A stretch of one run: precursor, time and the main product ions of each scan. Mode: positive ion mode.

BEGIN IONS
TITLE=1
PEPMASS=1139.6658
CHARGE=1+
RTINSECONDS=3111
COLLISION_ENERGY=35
1010.506 4
1053.609 3
1081.597 100
1082.578 9
1111.633 3
1121.630 38
1122.640 3
END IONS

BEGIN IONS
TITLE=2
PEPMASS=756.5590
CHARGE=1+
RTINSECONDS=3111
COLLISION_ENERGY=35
293.197 9
315.362 7
317.323 11
353.230 20
353.973 7
373.398 7
394.122 15
439.367 7
443.365 16
478.454 28
496.295 100
500.396 94
502.238 4
503.273 10
546.715 5
573.488 24
588.920 16
594.006 7
610.517 11
644.477 15
696.151 5
697.603 33
709.942 16
721.625 12
737.654 13
738.530 66
739.307 30
740.081 6
END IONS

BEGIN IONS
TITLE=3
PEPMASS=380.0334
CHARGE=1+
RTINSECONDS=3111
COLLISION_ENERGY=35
311.900 100
END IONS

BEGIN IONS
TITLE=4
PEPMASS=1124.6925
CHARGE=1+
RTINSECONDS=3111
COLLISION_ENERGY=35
863.585 2
864.609 2
994.559 4
995.582 7
1038.594 4
1065.652 47
1066.620 100
1067.609 8
1096.638 3
1105.613 9
1106.641 23
1107.599 2
END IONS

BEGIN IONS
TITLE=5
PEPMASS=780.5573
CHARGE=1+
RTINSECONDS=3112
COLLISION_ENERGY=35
253.179 3
265.071 3
281.942 3
319.213 4
336.778 6
403.402 3
404.022 6
406.005 7
454.317 3
465.403 10
469.383 3
479.395 3
498.133 7
500.347 19
502.426 22
503.370 5
505.377 3
518.244 9
520.492 3
575.621 5
582.427 7
586.438 3
596.093 12
597.464 52
598.352 11
633.380 3
640.496 5
697.253 6
720.409 36
721.401 100
722.964 6
727.679 6
731.512 6
744.891 18
760.260 3
761.363 12
END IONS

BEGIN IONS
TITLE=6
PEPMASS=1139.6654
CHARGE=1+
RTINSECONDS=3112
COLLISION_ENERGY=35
914.566 2
1010.465 4
1053.498 2
1081.568 100
1082.574 10
1111.656 2
1121.581 34
1122.733 4
END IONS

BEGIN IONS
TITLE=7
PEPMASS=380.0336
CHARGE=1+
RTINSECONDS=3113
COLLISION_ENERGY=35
311.885 100
END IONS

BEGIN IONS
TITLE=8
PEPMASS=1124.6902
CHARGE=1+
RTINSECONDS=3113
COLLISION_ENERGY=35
863.570 2
864.471 3
994.585 6
995.600 6
1037.640 2
1038.648 3
1065.652 68
1066.629 100
1067.679 6
1095.607 3
1096.644 4
1105.603 15
1106.652 24
END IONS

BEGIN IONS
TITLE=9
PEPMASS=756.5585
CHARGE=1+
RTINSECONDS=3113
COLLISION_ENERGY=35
264.980 22
336.359 4
396.127 19
415.486 11
478.263 33
496.515 52
499.476 12
500.384 100
501.098 36
502.227 34
503.433 14
515.253 16
556.315 6
573.285 3
574.857 13
595.145 7
611.694 14
617.072 11
626.405 7
643.208 6
644.504 9
649.394 14
658.918 12
669.556 9
672.284 5
682.685 20
686.398 9
697.991 8
710.455 13
727.054 32
737.283 7
738.933 5
739.854 16
740.558 6
END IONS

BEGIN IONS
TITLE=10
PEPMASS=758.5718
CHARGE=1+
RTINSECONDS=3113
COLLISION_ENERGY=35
253.013 11
282.271 23
335.401 14
336.393 14
421.949 3
427.261 18
448.524 18
478.289 65
489.578 16
496.523 90
498.307 10
502.443 100
503.850 58
504.543 19
519.229 11
519.906 16
521.289 14
537.049 16
553.500 77
575.545 33
629.679 9
635.368 5
639.121 9
642.834 7
658.536 19
669.776 8
685.733 11
697.679 8
713.166 18
715.473 7
736.635 7
739.388 50
741.126 28
742.250 41
END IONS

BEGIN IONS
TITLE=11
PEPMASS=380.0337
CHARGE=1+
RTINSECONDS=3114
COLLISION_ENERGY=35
310.056 2
311.226 15
311.956 100
END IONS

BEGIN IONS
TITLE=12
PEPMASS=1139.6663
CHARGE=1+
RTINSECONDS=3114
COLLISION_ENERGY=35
1010.485 4
1053.711 3
1081.581 100
1082.733 12
1111.606 3
1121.607 37
1122.761 4
END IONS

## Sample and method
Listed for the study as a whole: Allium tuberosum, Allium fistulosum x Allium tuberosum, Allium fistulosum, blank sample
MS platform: LTQ-FT (Thermo Fisher Scientific)
Sample: cultivar: Kinumidori; organism: Allium tuberosum; tissue: leaf
Dataset: Comaparaive metabolite analysis of three Allium species
Accession: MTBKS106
